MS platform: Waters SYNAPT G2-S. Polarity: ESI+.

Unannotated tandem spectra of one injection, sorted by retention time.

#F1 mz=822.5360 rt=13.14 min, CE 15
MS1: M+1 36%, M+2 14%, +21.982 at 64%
184.073; 810 | 639.489; 105 | 641.453; 177 | 642.462; 45 | 761.445; 42 | 762.451; 264 | 763.461; 508 | 763.486; 61 | 764.467; 231 | 765.452; 138 | 765.484; 108 | 766.465; 57 | 804.554; 69 | 822.535; 999

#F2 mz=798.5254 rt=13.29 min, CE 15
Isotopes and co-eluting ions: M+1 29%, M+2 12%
125.001; 84 | 184.073; 999 | 185.080; 58 | 575.496; 67 | 614.479; 90 | 617.453; 88 | 619.468; 214 | 737.454; 72 | 738.452; 701 | 739.454; 609 | 740.453; 184 | 743.457; 90 | 796.535; 92 | 798.528; 849

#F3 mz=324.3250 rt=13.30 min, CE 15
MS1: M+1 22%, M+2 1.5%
152.063; 896 | 153.070; 999 | 157.067; 706 | 160.056; 568 | 175.043; 758 | 179.086; 743 | 186.064; 603 | 187.222; 810 | 196.134; 810 | 209.110; 620 | 226.087; 879 | 251.050; 814 | 265.101; 672 | 324.322; 787

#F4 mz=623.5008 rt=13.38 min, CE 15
203.051; 118 | 207.035; 145 | 221.082; 100 | 265.005; 232 | 265.013; 115 | 281.049; 115 | 283.019; 802 | 341.306; 792 | 342.309; 193 | 443.243; 258 | 443.254; 767 | 444.258; 232 | 461.260; 186 | 623.500; 999

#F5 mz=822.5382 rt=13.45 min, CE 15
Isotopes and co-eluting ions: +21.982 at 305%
125.001; 78 | 184.074; 999 | 185.076; 69 | 639.499; 49 | 641.449; 117 | 762.447; 126 | 762.463; 85 | 763.459; 261 | 763.482; 56 | 764.456; 55 | 764.477; 55 | 765.475; 87 | 805.554; 54 | 822.540; 568

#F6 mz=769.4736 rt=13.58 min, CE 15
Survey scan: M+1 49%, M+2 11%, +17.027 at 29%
125.000; 85 | 184.073; 999 | 623.502; 65 | 627.531; 90 | 628.538; 66 | 645.484; 741 | 646.486; 331 | 647.491; 82 | 769.475; 441

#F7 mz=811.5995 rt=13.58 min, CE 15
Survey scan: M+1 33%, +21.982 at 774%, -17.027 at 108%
125.000; 76 | 184.073; 999 | 185.077; 103 | 186.078; 63 | 671.494; 47 | 811.602; 115

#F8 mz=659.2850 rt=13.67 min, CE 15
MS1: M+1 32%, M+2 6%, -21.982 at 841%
133.086; 107 | 184.073; 279 | 302.964; 187 | 327.080; 290 | 383.139; 326 | 383.150; 112 | 403.653; 95 | 439.200; 174 | 439.208; 130 | 495.265; 999 | 551.313; 98 | 551.336; 158 | 607.395; 138 | 659.284; 484

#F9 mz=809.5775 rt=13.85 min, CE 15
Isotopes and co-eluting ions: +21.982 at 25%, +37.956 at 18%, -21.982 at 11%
125.000; 64 | 184.074; 999 | 185.077; 127 | 186.078; 51 | 809.577; 57

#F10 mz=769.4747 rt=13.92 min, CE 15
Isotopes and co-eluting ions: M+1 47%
146.982; 84 | 184.073; 563 | 623.495; 55 | 623.511; 45 | 624.506; 44 | 645.482; 999 | 646.485; 491 | 647.495; 85 | 769.474; 766

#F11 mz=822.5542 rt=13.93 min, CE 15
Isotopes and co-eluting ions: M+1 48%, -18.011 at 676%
125.000; 81 | 184.073; 999 | 185.078; 61 | 643.466; 96 | 763.465; 98 | 822.545; 233

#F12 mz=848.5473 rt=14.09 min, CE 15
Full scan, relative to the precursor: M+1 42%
184.073; 495 | 385.273; 173 | 597.482; 273 | 667.473; 129 | 721.473; 143 | 780.532; 104 | 780.548; 447 | 781.541; 125 | 781.560; 135 | 788.446; 120 | 788.469; 105 | 789.478; 473 | 790.479; 189 | 848.554; 999

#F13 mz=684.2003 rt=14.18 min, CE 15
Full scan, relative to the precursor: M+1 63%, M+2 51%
147.065; 261 | 207.033; 271 | 221.084; 380 | 266.999; 220 | 281.051; 289 | 324.985; 128 | 341.017; 999 | 342.017; 314 | 343.014; 235 | 355.069; 484 | 356.069; 144 | 400.985; 150 | 429.087; 517 | 430.087; 147

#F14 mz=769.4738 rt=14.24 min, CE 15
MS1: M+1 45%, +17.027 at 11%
124.999; 89 | 146.981; 102 | 184.073; 999 | 623.499; 117 | 644.468; 81 | 645.483; 931 | 646.486; 382 | 647.486; 59 | 647.499; 43 | 769.473; 593

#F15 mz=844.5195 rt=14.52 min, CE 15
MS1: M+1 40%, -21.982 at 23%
184.073; 64 | 589.478; 33 | 661.454; 64 | 661.474; 33 | 662.458; 44 | 783.437; 38 | 784.438; 251 | 785.446; 648 | 786.451; 234 | 786.468; 72 | 787.451; 113 | 842.508; 29 | 844.521; 999

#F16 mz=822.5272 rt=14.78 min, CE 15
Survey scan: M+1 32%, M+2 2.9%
184.074; 401 | 638.460; 95 | 639.457; 63 | 643.473; 59 | 761.449; 146 | 762.452; 841 | 763.454; 553 | 764.449; 144 | 764.471; 65 | 765.470; 65 | 767.460; 42 | 820.514; 69 | 820.529; 88 | 822.527; 999

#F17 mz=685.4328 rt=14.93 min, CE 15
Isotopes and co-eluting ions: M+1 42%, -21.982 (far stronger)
685.433; 999

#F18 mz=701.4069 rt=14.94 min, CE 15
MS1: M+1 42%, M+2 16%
184.073; 39 | 439.196; 6 | 495.268; 28 | 551.329; 11 | 607.393; 9 | 663.457; 15 | 701.407; 999

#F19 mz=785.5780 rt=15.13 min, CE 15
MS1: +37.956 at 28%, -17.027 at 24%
125.000; 70 | 184.073; 999 | 185.077; 154 | 186.077; 60 | 785.576; 62

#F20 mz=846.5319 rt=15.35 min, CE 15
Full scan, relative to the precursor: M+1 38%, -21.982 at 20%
184.073; 107 | 311.236; 40 | 355.070; 35 | 385.272; 117 | 662.461; 56 | 778.535; 32 | 785.446; 62 | 786.452; 323 | 787.460; 523 | 788.459; 206 | 788.479; 43 | 789.470; 39 | 844.521; 65 | 846.533; 999

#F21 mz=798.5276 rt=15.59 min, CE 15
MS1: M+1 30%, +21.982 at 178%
162.957; 31 | 184.073; 94 | 576.504; 40 | 614.469; 28 | 615.463; 37 | 619.468; 371 | 737.452; 135 | 738.452; 580 | 739.455; 480 | 740.452; 139 | 743.456; 145 | 796.505; 35 | 796.529; 75 | 798.528; 999

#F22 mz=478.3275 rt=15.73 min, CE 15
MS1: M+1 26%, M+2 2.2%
124.999; 272 | 136.931; 199 | 141.065; 67 | 143.000; 61 | 163.013; 274 | 166.064; 137 | 171.885; 64 | 237.810; 73 | 310.007; 119 | 419.252; 244 | 419.261; 95 | 420.260; 118 | 453.182; 74 | 478.324; 999

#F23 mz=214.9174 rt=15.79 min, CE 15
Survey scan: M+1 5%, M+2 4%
118.921; 299 | 130.932; 252 | 133.060; 771 | 134.098; 440 | 136.930; 253 | 136.934; 999 | 137.922; 409 | 139.027; 299 | 140.917; 393 | 147.082; 299 | 149.078; 315 | 158.930; 299 | 189.068; 409 | 201.054; 252

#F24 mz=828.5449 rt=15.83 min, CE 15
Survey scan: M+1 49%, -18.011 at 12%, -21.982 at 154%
125.883; 95 | 184.072; 81 | 184.076; 98 | 645.485; 999 | 646.489; 441 | 647.498; 322 | 676.946; 98 | 735.855; 81 | 768.399; 78 | 769.474; 402 | 770.479; 176 | 771.489; 106 | 828.536; 525 | 828.555; 955

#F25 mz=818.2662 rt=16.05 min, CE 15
110.072; 424 | 120.081; 999 | 129.104; 611 | 136.076; 786 | 531.269; 356 | 722.819; 438 | 756.158; 422 | 768.398; 559 | 785.067; 496 | 788.914; 512 | 790.403; 449 | 792.174; 379 | 810.217; 379 | 810.536; 494

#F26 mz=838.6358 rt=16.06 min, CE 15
110.070; 703 | 120.082; 956 | 129.104; 799 | 136.075; 740 | 657.563; 628 | 665.923; 594 | 703.031; 635 | 753.900; 642 | 773.148; 999 | 793.398; 676 | 809.373; 601 | 827.414; 535 | 833.590; 594 | 834.739; 635

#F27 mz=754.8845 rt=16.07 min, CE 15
110.071; 256 | 129.103; 227 | 184.074; 999 | 294.142; 145 | 649.536; 185 | 694.982; 173 | 696.168; 157 | 704.108; 143 | 723.385; 140 | 733.695; 239 | 744.240; 140 | 744.842; 258 | 746.207; 264 | 752.575; 188

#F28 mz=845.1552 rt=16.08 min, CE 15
656.045; 484 | 703.862; 508 | 706.878; 581 | 722.666; 505 | 748.719; 640 | 749.784; 442 | 770.978; 480 | 805.963; 536 | 814.068; 574 | 828.913; 491 | 838.849; 460 | 840.534; 999 | 841.341; 682 | 842.536; 619

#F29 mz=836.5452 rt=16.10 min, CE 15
110.072; 988 | 121.081; 538 | 129.103; 644 | 196.104; 534 | 726.951; 531 | 756.295; 549 | 761.548; 717 | 765.146; 523 | 779.114; 655 | 798.851; 563 | 804.990; 659 | 808.590; 582 | 814.736; 863 | 823.844; 999

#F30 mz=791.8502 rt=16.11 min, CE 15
110.072; 999 | 120.082; 878 | 129.104; 365 | 136.075; 618 | 205.101; 432 | 745.890; 520 | 752.901; 403 | 755.940; 372 | 764.380; 400 | 765.095; 432 | 770.121; 742 | 770.141; 375 | 783.934; 507 | 787.432; 347

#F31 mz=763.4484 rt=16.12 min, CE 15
110.072; 999 | 120.079; 609 | 120.083; 622 | 129.103; 708 | 159.091; 490 | 459.229; 504 | 531.272; 681 | 541.227; 737 | 615.309; 480 | 626.527; 430 | 659.577; 608 | 675.617; 391 | 725.866; 445 | 726.720; 460

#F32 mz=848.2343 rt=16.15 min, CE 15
110.071; 912 | 120.080; 539 | 581.302; 471 | 722.782; 606 | 726.380; 999 | 745.007; 486 | 759.546; 480 | 767.318; 573 | 777.535; 706 | 782.554; 526 | 787.408; 626 | 794.090; 473 | 833.420; 460 | 844.105; 653

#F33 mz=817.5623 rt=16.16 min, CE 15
110.073; 781 | 120.081; 717 | 136.078; 935 | 239.156; 794 | 445.747; 717 | 459.197; 833 | 488.911; 973 | 529.226; 768 | 574.787; 666 | 581.294; 999 | 585.808; 948 | 594.299; 666 | 745.508; 858 | 796.416; 666

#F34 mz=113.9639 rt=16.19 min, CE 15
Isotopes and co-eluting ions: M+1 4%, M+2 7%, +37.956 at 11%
113.533; 999

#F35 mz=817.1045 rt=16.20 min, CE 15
112.076; 663 | 129.106; 373 | 131.990; 999 | 195.071; 380 | 227.101; 529 | 340.253; 380 | 445.978; 395 | 566.853; 395 | 730.946; 663 | 744.886; 601 | 783.493; 373 | 787.877; 380 | 788.882; 485 | 800.135; 425

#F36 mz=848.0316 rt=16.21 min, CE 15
102.053; 617 | 120.080; 553 | 413.190; 723 | 498.576; 733 | 608.989; 617 | 656.734; 638 | 706.361; 563 | 712.148; 872 | 772.863; 999 | 780.548; 744 | 792.336; 648 | 819.922; 786 | 831.798; 606 | 838.624; 850

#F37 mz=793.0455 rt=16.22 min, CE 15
244.941; 637 | 324.881; 737 | 374.031; 587 | 408.404; 961 | 420.915; 837 | 585.700; 824 | 623.631; 724 | 625.035; 849 | 679.291; 837 | 686.232; 749 | 723.345; 599 | 754.433; 912 | 757.788; 999 | 762.384; 899

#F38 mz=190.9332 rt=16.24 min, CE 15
102.903; 999 | 109.905; 322 | 110.897; 422 | 111.124; 666 | 118.044; 266 | 122.977; 232 | 130.908; 244 | 132.903; 544 | 133.070; 255 | 134.903; 355 | 135.046; 402 | 136.006; 278 | 154.088; 233 | 171.978; 322

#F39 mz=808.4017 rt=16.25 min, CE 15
107.052; 320 | 204.949; 999 | 232.225; 281 | 379.237; 348 | 480.264; 508 | 694.258; 315 | 709.309; 304 | 734.340; 298 | 744.419; 348 | 770.831; 381 | 779.334; 364 | 797.637; 502 | 802.375; 370 | 804.408; 309

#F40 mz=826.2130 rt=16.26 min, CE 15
153.062; 614 | 231.095; 686 | 589.292; 782 | 591.794; 614 | 639.631; 542 | 686.308; 758 | 708.345; 662 | 712.365; 806 | 729.836; 506 | 761.843; 614 | 763.404; 855 | 770.605; 518 | 784.871; 999 | 822.747; 939

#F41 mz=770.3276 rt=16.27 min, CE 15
291.144; 626 | 305.101; 552 | 346.182; 686 | 427.211; 552 | 569.198; 597 | 574.797; 552 | 582.649; 775 | 642.869; 641 | 645.313; 597 | 647.326; 537 | 677.826; 760 | 678.592; 999 | 692.240; 850 | 715.838; 581

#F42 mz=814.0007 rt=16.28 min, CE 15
169.131; 644 | 170.026; 709 | 386.968; 580 | 414.833; 725 | 439.971; 709 | 555.296; 886 | 580.943; 838 | 606.615; 806 | 608.940; 628 | 628.444; 709 | 710.055; 612 | 750.978; 677 | 760.980; 596 | 806.537; 999

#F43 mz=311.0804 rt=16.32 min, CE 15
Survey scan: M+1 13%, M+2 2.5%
156.892; 153 | 171.861; 108 | 192.868; 120 | 193.867; 112 | 209.873; 999 | 210.873; 214 | 210.882; 161 | 211.874; 89 | 211.881; 102 | 218.144; 115 | 250.904; 130 | 251.868; 102 | 251.899; 156 | 257.790; 102

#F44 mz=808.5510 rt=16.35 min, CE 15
110.073; 437 | 184.073; 999 | 202.130; 354 | 375.205; 448 | 422.274; 572 | 451.221; 364 | 583.751; 427 | 614.954; 448 | 650.680; 572 | 693.608; 364 | 724.767; 385 | 738.875; 645 | 744.337; 552 | 773.579; 427

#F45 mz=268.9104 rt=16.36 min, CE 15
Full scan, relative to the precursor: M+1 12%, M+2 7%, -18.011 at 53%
106.939; 640 | 112.904; 344 | 128.893; 361 | 136.065; 412 | 140.908; 429 | 152.902; 438 | 156.887; 474 | 156.892; 999 | 162.911; 682 | 182.940; 404 | 192.881; 354 | 200.927; 328 | 202.876; 421 | 210.877; 307

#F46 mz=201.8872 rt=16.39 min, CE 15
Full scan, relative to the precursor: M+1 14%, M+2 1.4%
105.070; 999 | 114.962; 687 | 128.911; 575 | 129.910; 575 | 134.047; 511 | 147.910; 454 | 153.865; 757 | 159.114; 484 | 186.080; 454 | 194.909; 454

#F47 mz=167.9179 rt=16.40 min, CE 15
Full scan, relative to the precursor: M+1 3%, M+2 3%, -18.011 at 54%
109.983; 705 | 110.956; 558 | 112.955; 676 | 130.973; 764 | 142.052; 999

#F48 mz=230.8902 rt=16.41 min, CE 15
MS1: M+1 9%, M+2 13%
130.984; 69 | 132.904; 999 | 147.907; 61 | 149.903; 357 | 149.908; 369 | 150.914; 573 | 152.059; 76 | 165.906; 78 | 166.919; 59 | 167.919; 59 | 168.924; 134 | 173.930; 94 | 191.939; 57 | 203.129; 69

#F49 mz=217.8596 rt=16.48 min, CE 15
129.907; 357 | 140.913; 999 | 148.919; 333 | 195.896; 761

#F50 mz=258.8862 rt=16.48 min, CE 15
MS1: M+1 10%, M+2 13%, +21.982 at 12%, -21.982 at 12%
111.872; 584 | 111.894; 532 | 116.946; 532 | 128.874; 608 | 140.097; 791 | 140.876; 934 | 171.852; 519 | 173.867; 441 | 179.877; 454 | 180.918; 551 | 198.929; 999 | 199.104; 480 | 200.932; 688 | 201.922; 441

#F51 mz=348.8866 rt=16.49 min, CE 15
136.060; 106 | 136.067; 45 | 204.834; 999 | 205.830; 59 | 205.838; 51 | 222.843; 391 | 248.824; 55 | 257.827; 43 | 266.831; 156 | 266.837; 166 | 307.203; 45

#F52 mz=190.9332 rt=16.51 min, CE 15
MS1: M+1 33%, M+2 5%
101.065; 210 | 104.960; 319 | 107.048; 244 | 117.969; 219 | 132.905; 999 | 134.901; 223 | 135.908; 169 | 145.846; 276 | 149.906; 500 | 150.914; 786 | 152.904; 254 | 173.926; 340 | 177.158; 170 | 180.789; 330

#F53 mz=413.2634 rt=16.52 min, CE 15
204.836; 527 | 209.867; 598 | 226.068; 503 | 249.840; 656 | 264.802; 750 | 265.809; 909 | 272.789; 644 | 276.763; 656 | 281.075; 785 | 301.138; 738 | 311.838; 726 | 325.848; 527 | 355.801; 999 | 356.776; 598

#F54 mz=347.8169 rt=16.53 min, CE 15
136.063; 74 | 137.065; 48 | 204.833; 999 | 205.833; 75 | 206.831; 113 | 222.841; 181 | 223.852; 58 | 259.827; 43 | 266.834; 193 | 307.864; 52

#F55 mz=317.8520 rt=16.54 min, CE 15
172.872; 928 | 188.859; 825 | 188.877; 482 | 193.888; 740 | 196.216; 670 | 198.942; 611 | 201.826; 517 | 220.829; 811 | 221.828; 552 | 231.838; 400 | 238.833; 635 | 244.867; 494 | 262.858; 999 | 298.788; 552

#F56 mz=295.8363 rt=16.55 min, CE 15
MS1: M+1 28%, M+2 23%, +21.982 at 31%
112.086; 278 | 129.878; 739 | 136.879; 265 | 142.911; 326 | 146.063; 244 | 171.854; 358 | 171.862; 999 | 173.868; 608 | 189.866; 263 | 193.895; 332 | 194.885; 375 | 207.883; 393 | 209.874; 265 | 216.880; 360

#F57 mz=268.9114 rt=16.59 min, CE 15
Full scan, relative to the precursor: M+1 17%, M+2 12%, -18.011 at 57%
128.896; 965 | 132.905; 999 | 152.904; 830 | 157.009; 609 | 169.871; 660 | 182.918; 728 | 189.871; 643 | 192.865; 576 | 192.874; 717 | 193.214; 847 | 209.889; 830 | 216.938; 694 | 230.870; 728 | 251.869; 593

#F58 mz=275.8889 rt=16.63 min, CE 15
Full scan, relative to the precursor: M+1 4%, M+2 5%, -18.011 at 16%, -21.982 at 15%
128.061; 59 | 173.052; 70 | 183.039; 44 | 201.041; 251 | 201.047; 999 | 202.049; 116

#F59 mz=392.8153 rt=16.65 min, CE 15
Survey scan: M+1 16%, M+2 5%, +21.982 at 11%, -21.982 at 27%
112.899; 392 | 156.888; 999 | 183.821; 476 | 212.826; 472 | 229.840; 420 | 231.849; 728 | 243.805; 411 | 258.829; 850 | 274.879; 401 | 278.798; 527 | 283.291; 486 | 302.844; 458 | 306.845; 498 | 350.030; 401

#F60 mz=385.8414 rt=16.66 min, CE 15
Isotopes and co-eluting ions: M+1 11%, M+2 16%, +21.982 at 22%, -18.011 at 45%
113.961; 573 | 119.927; 573 | 165.077; 661 | 167.884; 867 | 213.830; 573 | 226.797; 573 | 278.834; 764 | 279.836; 808 | 282.002; 691 | 283.811; 573 | 305.985; 617 | 322.824; 999 | 327.807; 700 | 336.245; 896
